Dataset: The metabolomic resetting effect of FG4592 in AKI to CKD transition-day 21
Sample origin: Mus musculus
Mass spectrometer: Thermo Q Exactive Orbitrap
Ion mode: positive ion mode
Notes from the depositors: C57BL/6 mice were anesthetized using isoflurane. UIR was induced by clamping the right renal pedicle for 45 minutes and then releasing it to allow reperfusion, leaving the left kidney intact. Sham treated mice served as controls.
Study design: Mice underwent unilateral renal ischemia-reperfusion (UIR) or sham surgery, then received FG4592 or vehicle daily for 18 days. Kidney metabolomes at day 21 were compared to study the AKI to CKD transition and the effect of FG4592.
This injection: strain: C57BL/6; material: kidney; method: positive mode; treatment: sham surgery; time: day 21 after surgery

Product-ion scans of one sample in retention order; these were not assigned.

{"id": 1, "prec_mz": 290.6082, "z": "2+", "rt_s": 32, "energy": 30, "mass": [62.061, 67.055, 79.055, 81.070, 91.055, 93.070, 95.086, 105.070, 213.956, 226.940, 382.169, 383.169, 518.162, 519.161], "rel_int": [68, 62, 46, 69, 45, 50, 49, 36, 100, 40, 90, 71, 76, 77]}

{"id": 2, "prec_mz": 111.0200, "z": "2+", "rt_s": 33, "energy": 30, "mass": [69.070, 72.938, 77.999, 87.004, 87.506, 88.004, 88.503, 96.010, 97.010, 98.007, 98.512, 113.964, 115.964, 131.974], "rel_int": [3, 3, 4, 100, 8, 10, 4, 21, 14, 3, 9, 28, 3, 17]}

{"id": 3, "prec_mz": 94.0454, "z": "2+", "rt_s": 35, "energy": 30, "mass": [53.039, 59.522, 67.055, 68.527, 71.030, 71.530, 72.028, 78.037, 80.035, 80.536, 82.538, 91.055, 91.543, 105.045], "rel_int": [13, 10, 13, 10, 100, 12, 6, 7, 67, 8, 23, 28, 8, 9]}

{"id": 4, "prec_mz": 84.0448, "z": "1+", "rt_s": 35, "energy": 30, "mass": [53.003, 55.055, 56.050, 57.034, 67.055, 84.045], "rel_int": [1, 1, 22, 1, 1, 100]}

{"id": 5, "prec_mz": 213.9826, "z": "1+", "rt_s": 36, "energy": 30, "mass": [72.081, 90.904, 131.930, 141.001, 146.962, 149.940, 149.961, 154.063, 158.027, 167.951, 167.972, 172.956, 172.977, 190.988], "rel_int": [8, 5, 21, 12, 6, 100, 5, 5, 7, 21, 7, 13, 11, 10]}

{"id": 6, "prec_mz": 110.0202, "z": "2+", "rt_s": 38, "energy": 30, "mass": [55.055, 68.050, 69.071, 77.999, 82.066, 87.004, 87.506, 88.005, 94.012, 96.010, 97.010, 98.512, 113.964, 131.974], "rel_int": [5, 5, 14, 3, 6, 100, 6, 5, 4, 33, 9, 9, 24, 20]}

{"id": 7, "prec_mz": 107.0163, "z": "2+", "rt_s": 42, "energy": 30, "mass": [60.045, 61.011, 62.991, 65.039, 78.968, 79.055, 80.050, 88.040, 91.055, 95.050, 105.070, 107.016, 109.065, 119.061], "rel_int": [16, 3, 100, 3, 3, 26, 9, 3, 32, 2, 17, 19, 12, 6]}

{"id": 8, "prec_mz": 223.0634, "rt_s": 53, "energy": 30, "mass": [57.071, 58.066, 149.023, 150.027, 153.959, 155.975, 156.983, 159.969, 165.055, 167.034, 174.993, 177.956, 200.972, 223.062], "rel_int": [9, 3, 100, 5, 3, 12, 6, 4, 8, 4, 3, 10, 12, 4]}

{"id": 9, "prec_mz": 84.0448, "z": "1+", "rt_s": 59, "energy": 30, "mass": [53.003, 55.055, 56.050, 57.034, 67.055, 84.045], "rel_int": [1, 2, 22, 1, 1, 100]}

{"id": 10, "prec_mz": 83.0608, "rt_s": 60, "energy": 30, "mass": [53.003, 55.019, 55.055, 56.050, 71.030, 80.035, 83.061], "rel_int": [5, 6, 26, 100, 5, 2, 21]}

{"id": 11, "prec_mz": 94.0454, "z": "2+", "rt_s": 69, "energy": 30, "mass": [59.522, 62.024, 68.527, 71.030, 71.530, 72.028, 78.037, 80.035, 80.535, 81.034, 82.538, 100.025], "rel_int": [11, 3, 6, 100, 14, 7, 2, 46, 7, 3, 6, 5]}

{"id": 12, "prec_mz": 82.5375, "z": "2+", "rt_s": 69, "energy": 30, "mass": [58.999, 59.522, 60.022, 62.024, 68.527, 71.030, 71.530, 72.028, 80.035, 80.535, 81.033, 82.537, 100.025, 118.035], "rel_int": [3, 28, 4, 3, 13, 100, 15, 8, 30, 5, 3, 7, 8, 3]}

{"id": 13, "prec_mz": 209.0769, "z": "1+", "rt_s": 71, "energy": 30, "mass": [84.960, 143.997, 146.030, 158.066, 162.994, 164.040, 168.050, 176.077, 185.029, 186.061, 187.063, 204.072, 205.073, 209.077], "rel_int": [8, 3, 6, 13, 9, 3, 5, 20, 3, 100, 11, 39, 4, 9]}

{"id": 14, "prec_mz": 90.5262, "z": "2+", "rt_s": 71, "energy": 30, "mass": [56.966, 58.505, 59.522, 67.511, 68.527, 71.030, 72.081, 76.516, 79.018, 80.035, 82.538, 85.521, 88.024, 100.025], "rel_int": [87, 5, 12, 30, 9, 100, 8, 37, 10, 56, 6, 6, 16, 9]}

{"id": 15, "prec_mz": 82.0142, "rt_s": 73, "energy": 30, "mass": [58.999, 62.024, 71.030, 80.035, 82.014], "rel_int": [4, 3, 100, 44, 4]}

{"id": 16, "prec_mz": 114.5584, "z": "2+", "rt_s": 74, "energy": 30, "mass": [59.522, 62.024, 71.030, 71.530, 72.028, 78.037, 80.035, 80.535, 82.537, 83.038, 83.536, 94.045, 100.025, 118.035], "rel_int": [3, 4, 100, 14, 9, 6, 22, 3, 31, 5, 3, 4, 4, 3]}

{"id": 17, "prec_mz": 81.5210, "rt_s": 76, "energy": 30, "mass": [58.999, 62.024, 71.030, 78.037], "rel_int": [4, 2, 100, 2]}

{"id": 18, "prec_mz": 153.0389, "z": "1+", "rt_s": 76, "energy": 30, "mass": [70.980, 84.012, 88.991, 101.025, 102.022, 107.001, 111.010, 112.006, 120.033, 128.019, 129.020, 130.017, 147.031, 148.027], "rel_int": [9, 14, 12, 13, 32, 7, 6, 17, 10, 7, 40, 100, 8, 21]}

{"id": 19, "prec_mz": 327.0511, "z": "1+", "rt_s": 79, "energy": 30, "mass": [122.925, 191.077, 192.080], "rel_int": [4, 100, 4]}

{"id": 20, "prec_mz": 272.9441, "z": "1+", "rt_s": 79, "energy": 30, "mass": [90.977], "rel_int": [100]}

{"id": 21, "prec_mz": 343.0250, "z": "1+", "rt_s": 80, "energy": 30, "mass": [62.982, 90.977, 122.925, 189.061, 191.077, 207.051, 207.071, 208.054, 301.141, 302.144], "rel_int": [5, 4, 15, 5, 18, 100, 8, 3, 12, 4]}

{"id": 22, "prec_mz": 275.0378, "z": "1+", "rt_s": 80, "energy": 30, "mass": [62.982, 90.977, 122.925, 189.061, 191.077, 207.051, 207.071, 208.055], "rel_int": [9, 10, 100, 7, 14, 80, 10, 4]}

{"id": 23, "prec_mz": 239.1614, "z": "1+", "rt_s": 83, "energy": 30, "mass": [60.082, 111.042, 134.071, 151.009, 152.012, 178.057, 179.065, 180.077, 239.162], "rel_int": [5, 6, 2, 11, 2, 2, 2, 7, 100]}

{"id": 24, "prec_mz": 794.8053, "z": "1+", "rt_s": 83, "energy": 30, "mass": [90.977, 106.951, 122.925, 124.923, 158.964, 174.938, 190.912, 226.951, 235.057, 242.925, 258.899, 260.897, 354.834, 378.901], "rel_int": [11, 41, 98, 21, 12, 26, 14, 53, 28, 100, 36, 11, 11, 14]}

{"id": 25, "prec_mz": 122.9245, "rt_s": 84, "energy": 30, "mass": [94.930, 109.050, 122.925], "rel_int": [27, 45, 100]}

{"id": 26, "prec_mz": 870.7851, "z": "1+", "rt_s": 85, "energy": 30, "mass": [106.951, 112.896, 114.893, 122.925, 151.951, 165.988, 174.938, 190.912, 219.083, 226.952, 235.057, 242.925, 251.030, 258.899], "rel_int": [18, 25, 16, 65, 18, 10, 14, 14, 12, 20, 46, 100, 11, 52]}

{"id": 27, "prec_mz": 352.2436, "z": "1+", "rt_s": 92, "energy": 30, "mass": [118.086, 119.090, 235.165], "rel_int": [100, 3, 7]}

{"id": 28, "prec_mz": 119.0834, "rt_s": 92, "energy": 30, "mass": [58.066, 59.074], "rel_int": [69, 100]}

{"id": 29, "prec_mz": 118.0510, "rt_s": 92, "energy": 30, "mass": [58.066, 59.074], "rel_int": [62, 100]}

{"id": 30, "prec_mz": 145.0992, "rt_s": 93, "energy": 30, "mass": [58.066], "rel_int": [100]}

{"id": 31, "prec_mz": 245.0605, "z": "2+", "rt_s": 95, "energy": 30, "mass": [57.071, 60.082, 84.045, 84.081, 97.029, 112.051, 125.017, 130.050, 134.045, 143.027, 180.065, 184.074, 202.101, 264.040], "rel_int": [6, 20, 7, 5, 6, 100, 7, 7, 6, 42, 5, 66, 54, 22]}

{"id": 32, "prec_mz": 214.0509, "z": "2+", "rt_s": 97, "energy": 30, "mass": [59.991, 73.029, 74.007, 76.022, 84.045, 120.012, 130.050, 130.539, 146.525, 162.022, 177.033, 179.048, 233.059, 308.091], "rel_int": [13, 10, 100, 33, 17, 52, 28, 21, 36, 35, 15, 46, 26, 10]}

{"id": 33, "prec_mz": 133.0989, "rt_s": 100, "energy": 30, "mass": [58.066, 59.074, 60.082, 86.097, 90.055, 102.092], "rel_int": [27, 29, 2, 3, 4, 100]}

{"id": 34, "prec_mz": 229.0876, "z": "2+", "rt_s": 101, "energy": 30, "mass": [58.066, 59.074, 60.082, 93.557, 115.552, 125.017, 126.025, 127.033, 155.561, 185.098, 186.106, 207.093, 229.088, 251.041], "rel_int": [16, 15, 78, 10, 10, 21, 36, 21, 31, 100, 47, 9, 19, 10]}

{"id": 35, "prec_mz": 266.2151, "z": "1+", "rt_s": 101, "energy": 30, "mass": [102.092, 134.118, 135.121], "rel_int": [5, 100, 14]}

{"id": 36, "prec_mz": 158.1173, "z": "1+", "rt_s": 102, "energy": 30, "mass": [58.065, 158.117], "rel_int": [1, 100]}

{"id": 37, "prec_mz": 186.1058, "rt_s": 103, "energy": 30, "mass": [60.082, 127.032, 128.036, 186.106], "rel_int": [13, 35, 1, 100]}

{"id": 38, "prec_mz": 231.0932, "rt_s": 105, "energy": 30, "mass": [60.082, 61.085, 127.033, 128.036, 129.028, 186.106, 187.109, 188.102], "rel_int": [38, 2, 100, 10, 5, 50, 11, 3]}

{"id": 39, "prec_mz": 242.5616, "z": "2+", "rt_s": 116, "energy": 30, "mass": [74.007, 76.022, 76.040, 84.045, 128.071, 130.050, 131.045, 152.967, 162.022, 177.033, 179.048, 233.059, 235.021, 308.091], "rel_int": [29, 24, 100, 11, 9, 19, 9, 8, 33, 9, 69, 20, 9, 26]}

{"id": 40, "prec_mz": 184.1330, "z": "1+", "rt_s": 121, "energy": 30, "mass": [183.121, 184.099, 184.133, 184.168], "rel_int": [2, 1, 100, 1]}

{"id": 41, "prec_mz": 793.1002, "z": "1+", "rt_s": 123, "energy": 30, "mass": [136.062, 348.070, 349.071], "rel_int": [100, 58, 4]}

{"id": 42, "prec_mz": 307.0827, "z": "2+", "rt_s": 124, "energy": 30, "mass": [76.022, 76.040, 84.045, 130.050, 131.045, 144.011, 162.022, 177.033, 179.048, 231.043, 233.059, 235.020, 243.043, 257.076], "rel_int": [60, 19, 100, 88, 7, 11, 72, 25, 71, 28, 23, 13, 7, 8]}

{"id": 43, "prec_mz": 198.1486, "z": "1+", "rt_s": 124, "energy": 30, "mass": [152.070, 198.149], "rel_int": [1, 100]}

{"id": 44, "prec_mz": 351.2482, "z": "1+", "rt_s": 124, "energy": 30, "mass": [176.128, 177.132], "rel_int": [100, 5]}

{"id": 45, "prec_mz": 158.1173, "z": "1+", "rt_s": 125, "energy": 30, "mass": [158.096, 158.117, 158.154], "rel_int": [1, 100, 1]}

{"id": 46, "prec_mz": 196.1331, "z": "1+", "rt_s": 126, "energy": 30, "mass": [58.066, 196.133], "rel_int": [1, 100]}

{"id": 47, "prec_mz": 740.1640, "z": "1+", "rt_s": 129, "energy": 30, "mass": [136.076, 165.054, 182.081, 183.084], "rel_int": [5, 12, 100, 4]}

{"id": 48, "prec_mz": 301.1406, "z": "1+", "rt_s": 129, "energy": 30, "mass": [84.081, 116.071, 118.869, 144.102, 158.117, 158.921, 162.818, 204.064, 221.988, 301.144], "rel_int": [12, 12, 9, 12, 13, 12, 11, 20, 15, 100]}

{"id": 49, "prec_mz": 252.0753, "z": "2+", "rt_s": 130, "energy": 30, "mass": [76.040, 84.045, 113.964, 130.050, 130.966, 131.974, 146.044, 148.977, 182.027, 197.557, 208.043, 220.560, 237.022, 311.069], "rel_int": [28, 100, 13, 81, 12, 20, 17, 94, 38, 42, 28, 47, 11, 19]}

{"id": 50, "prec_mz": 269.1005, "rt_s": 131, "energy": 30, "mass": [136.062, 137.066], "rel_int": [100, 11]}

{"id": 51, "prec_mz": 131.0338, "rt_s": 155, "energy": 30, "mass": [69.070, 84.045, 86.097], "rel_int": [7, 10, 100]}

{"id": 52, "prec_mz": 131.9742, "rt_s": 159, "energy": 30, "mass": [69.071, 86.097], "rel_int": [7, 100]}

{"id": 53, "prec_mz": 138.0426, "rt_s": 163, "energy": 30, "mass": [94.040, 110.035, 119.035], "rel_int": [69, 100, 87]}

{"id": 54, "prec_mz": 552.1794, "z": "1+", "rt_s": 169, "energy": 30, "mass": [137.046, 152.057, 153.061], "rel_int": [3, 100, 3]}

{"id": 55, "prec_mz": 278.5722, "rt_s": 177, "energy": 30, "mass": [57.071, 149.023, 167.034], "rel_int": [27, 100, 2]}

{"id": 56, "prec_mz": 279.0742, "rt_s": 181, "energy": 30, "mass": [57.071, 149.023, 150.027, 167.034], "rel_int": [28, 100, 3, 2]}

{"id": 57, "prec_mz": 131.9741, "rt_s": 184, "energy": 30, "mass": [86.097], "rel_int": [100]}

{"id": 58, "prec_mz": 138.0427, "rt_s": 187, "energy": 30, "mass": [94.040, 110.035, 119.036], "rel_int": [68, 100, 77]}

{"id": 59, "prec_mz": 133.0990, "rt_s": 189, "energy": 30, "mass": [86.097, 87.100], "rel_int": [100, 12]}

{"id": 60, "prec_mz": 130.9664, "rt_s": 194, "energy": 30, "mass": [84.045, 86.097], "rel_int": [10, 100]}

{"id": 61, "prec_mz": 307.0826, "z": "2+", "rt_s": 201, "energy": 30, "mass": [76.022, 76.040, 84.045, 130.050, 131.045, 162.022, 170.014, 177.033, 179.048, 203.376, 231.043, 235.020, 243.044, 607.566], "rel_int": [10, 24, 100, 77, 8, 8, 6, 35, 31, 7, 34, 8, 6, 7]}

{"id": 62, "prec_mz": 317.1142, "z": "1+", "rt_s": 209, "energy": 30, "mass": [86.097, 183.113, 237.163], "rel_int": [100, 98, 93]}

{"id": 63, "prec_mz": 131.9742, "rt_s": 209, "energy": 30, "mass": [86.097, 87.100], "rel_int": [100, 2]}

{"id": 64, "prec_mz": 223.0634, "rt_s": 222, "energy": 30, "mass": [57.071, 58.066, 93.070, 121.065, 136.076, 145.050, 149.023, 150.026, 155.975, 165.055, 177.956, 182.081, 200.972, 223.063], "rel_int": [9, 5, 4, 5, 11, 4, 100, 4, 7, 21, 5, 4, 7, 4]}

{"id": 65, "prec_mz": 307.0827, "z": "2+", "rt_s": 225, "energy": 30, "mass": [76.040, 84.045, 114.055, 130.050, 162.021, 177.033, 179.048, 199.071, 209.005, 231.044, 235.020, 243.044, 257.077, 355.074], "rel_int": [21, 100, 7, 72, 4, 26, 17, 4, 5, 29, 13, 8, 4, 7]}

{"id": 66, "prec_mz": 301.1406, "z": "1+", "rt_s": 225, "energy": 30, "mass": [86.097, 89.929, 204.031, 222.042, 301.141], "rel_int": [12, 8, 46, 12, 100]}

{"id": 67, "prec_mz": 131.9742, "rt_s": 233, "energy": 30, "mass": [86.097], "rel_int": [100]}

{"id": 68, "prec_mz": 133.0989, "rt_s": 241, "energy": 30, "mass": [86.097, 87.100], "rel_int": [100, 11]}

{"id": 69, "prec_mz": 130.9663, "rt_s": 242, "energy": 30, "mass": [84.045, 86.097], "rel_int": [11, 100]}

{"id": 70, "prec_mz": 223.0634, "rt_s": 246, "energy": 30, "mass": [57.071, 58.066, 121.065, 149.023, 150.027, 155.975, 156.982, 165.055, 167.034, 177.956, 200.972, 223.062], "rel_int": [9, 3, 3, 100, 4, 7, 4, 7, 4, 6, 8, 3]}

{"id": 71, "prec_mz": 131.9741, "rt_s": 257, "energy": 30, "mass": [69.071, 72.938, 86.097, 113.964], "rel_int": [2, 4, 100, 3]}

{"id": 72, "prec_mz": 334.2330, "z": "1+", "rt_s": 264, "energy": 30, "mass": [60.082, 217.155, 218.158], "rel_int": [2, 100, 6]}

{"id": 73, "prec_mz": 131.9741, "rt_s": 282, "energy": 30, "mass": [69.070, 72.938, 85.048, 86.097, 90.948, 113.964, 131.974], "rel_int": [3, 6, 3, 100, 2, 3, 3]}

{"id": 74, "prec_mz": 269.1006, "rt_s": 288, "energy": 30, "mass": [136.062, 137.066], "rel_int": [100, 11]}

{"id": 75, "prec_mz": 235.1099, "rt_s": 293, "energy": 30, "mass": [104.107, 113.964, 118.086, 131.974, 211.942, 235.110], "rel_int": [19, 8, 11, 13, 5, 100]}

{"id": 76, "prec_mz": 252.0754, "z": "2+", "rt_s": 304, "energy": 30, "mass": [76.040, 84.045, 104.107, 130.050, 136.062, 146.043, 155.016, 182.027, 197.557, 208.043, 220.560, 221.060, 229.073, 311.069], "rel_int": [31, 75, 12, 75, 100, 20, 9, 33, 31, 22, 38, 8, 8, 15]}

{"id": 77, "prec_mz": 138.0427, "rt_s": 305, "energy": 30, "mass": [94.040, 110.035, 119.035], "rel_int": [56, 100, 84]}

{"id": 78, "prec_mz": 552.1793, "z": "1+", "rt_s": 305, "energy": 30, "mass": [137.046, 152.057, 153.061], "rel_int": [3, 100, 3]}

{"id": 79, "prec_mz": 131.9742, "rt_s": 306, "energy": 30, "mass": [69.071, 72.938, 85.048, 86.097, 90.948, 113.964, 131.974], "rel_int": [3, 6, 3, 100, 2, 3, 3]}

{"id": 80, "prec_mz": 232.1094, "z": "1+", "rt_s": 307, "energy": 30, "mass": [232.061, 232.110, 232.158], "rel_int": [1, 100, 1]}

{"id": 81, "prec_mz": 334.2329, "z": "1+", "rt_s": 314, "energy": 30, "mass": [60.081, 217.154, 218.158], "rel_int": [2, 100, 5]}

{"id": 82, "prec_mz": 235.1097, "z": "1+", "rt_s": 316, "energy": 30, "mass": [104.107, 131.974, 235.110], "rel_int": [3, 2, 100]}

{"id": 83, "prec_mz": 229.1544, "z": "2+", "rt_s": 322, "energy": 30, "mass": [57.071, 60.081, 70.066, 84.045, 84.081, 86.097, 110.060, 118.086, 127.033, 148.977, 152.070, 183.113, 186.106, 229.155], "rel_int": [1, 2, 3, 1, 1, 7, 3, 2, 3, 3, 4, 4, 3, 100]}

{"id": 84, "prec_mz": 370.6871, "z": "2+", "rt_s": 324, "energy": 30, "mass": [70.066, 91.058, 92.675, 116.071, 117.074, 136.061, 252.115, 269.124, 285.009, 286.151, 526.271, 554.268, 597.309, 710.717], "rel_int": [41, 15, 3, 100, 4, 3, 3, 25, 14, 11, 4, 11, 14, 3]}

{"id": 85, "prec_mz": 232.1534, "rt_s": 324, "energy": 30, "mass": [232.061, 232.110, 232.158], "rel_int": [1, 100, 1]}

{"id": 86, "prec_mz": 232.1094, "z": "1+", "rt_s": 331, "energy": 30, "mass": [99.044, 116.071, 117.055, 173.081, 176.092, 232.110], "rel_int": [1, 1, 1, 4, 1, 100]}

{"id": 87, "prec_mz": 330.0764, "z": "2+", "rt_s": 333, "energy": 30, "mass": [76.040, 84.045, 88.022, 107.994, 119.994, 130.050, 153.041, 162.021, 177.033, 179.049, 191.049, 223.021, 231.044, 281.009], "rel_int": [33, 91, 12, 11, 8, 100, 9, 14, 15, 8, 14, 16, 14, 11]}

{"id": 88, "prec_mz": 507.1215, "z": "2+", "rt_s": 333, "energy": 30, "mass": [97.029, 136.062, 137.065, 185.098, 348.070, 426.172, 437.085, 440.187, 441.189, 542.218, 563.110, 579.180, 622.185, 623.185], "rel_int": [6, 100, 3, 11, 6, 2, 5, 9, 3, 2, 2, 3, 9, 4]}

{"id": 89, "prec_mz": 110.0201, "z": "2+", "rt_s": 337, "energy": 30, "mass": [55.055, 68.050, 69.070, 82.066, 86.007, 87.004, 87.506, 88.005, 94.012, 96.010, 97.010, 98.512, 113.964, 131.974], "rel_int": [4, 3, 12, 5, 3, 100, 5, 3, 5, 33, 8, 14, 21, 22]}

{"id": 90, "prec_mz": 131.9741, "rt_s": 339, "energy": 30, "mass": [69.071, 72.938, 85.048, 86.097, 87.100, 90.948, 113.964, 131.974], "rel_int": [3, 5, 3, 100, 2, 2, 3, 2]}

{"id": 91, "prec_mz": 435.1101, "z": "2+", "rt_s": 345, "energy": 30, "mass": [69.034, 70.066, 74.060, 81.034, 84.045, 84.081, 86.097, 129.102, 136.062, 137.065, 216.088, 347.925], "rel_int": [2, 3, 2, 23, 2, 3, 7, 4, 100, 2, 8, 2]}
